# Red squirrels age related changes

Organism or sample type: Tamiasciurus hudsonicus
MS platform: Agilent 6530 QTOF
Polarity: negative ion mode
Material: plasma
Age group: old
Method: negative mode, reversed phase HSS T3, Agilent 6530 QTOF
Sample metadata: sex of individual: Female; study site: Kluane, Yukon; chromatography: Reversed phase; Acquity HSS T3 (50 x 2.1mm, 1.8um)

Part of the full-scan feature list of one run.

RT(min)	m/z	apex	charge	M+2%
22.22	379.268	2.1e3	-	-
22.22	595.382	2.0e3	-	-
22.22	163.897	1.9e3	-	-
22.23	662.369	3.5e3	-	-
22.23	323.254	2.6e3	-	-
22.23	788.435	2.5e3	1	60
22.23	648.357	2.4e3	-	-
22.23	748.411	2.2e3	-	-
22.23	663.380	2.2e3	-	-
22.23	782.441	2.1e3	-	-
22.23	794.443	2.1e3	1	78
22.23	347.256	2.0e3	-	-
22.23	812.445	1.8e3	1	-
22.23	319.160	1.7e3	-	-
22.24	580.319	3.8e3	-	-
22.24	381.261	3.7e3	1	-
22.24	551.361	3.2e3	-	-
22.24	389.164	2.8e3	-	-
22.24	863.556	2.7e3	-	-
22.24	742.418	2.7e3	1	51
22.24	876.489	2.1e3	1	-
22.24	174.955	2.1e3	-	-
22.24	708.399	2.1e3	-	-
22.24	806.453	2.0e3	-	-
22.24	756.423	2.0e3	-	-
22.25	882.581	3.6e3	-	-
22.25	724.405	2.1e3	-	-
22.25	480.328	1.8e3	-	-
22.26	399.233	1.0e4	1	38
22.26	385.236	9.8e3	-	-
22.26	681.388	9.5e3	1	21
22.26	680.383	5.9e3	-	-
22.26	700.402	4.6e3	1	-
22.26	851.482	4.3e3	1	28
22.26	668.381	3.3e3	-	-
22.26	690.391	3.0e3	1	60
22.26	134.892	2.9e3	-	-
22.26	512.338	2.9e3	-	-
22.26	285.210	2.5e3	-	-
22.26	778.442	2.0e3	1	-
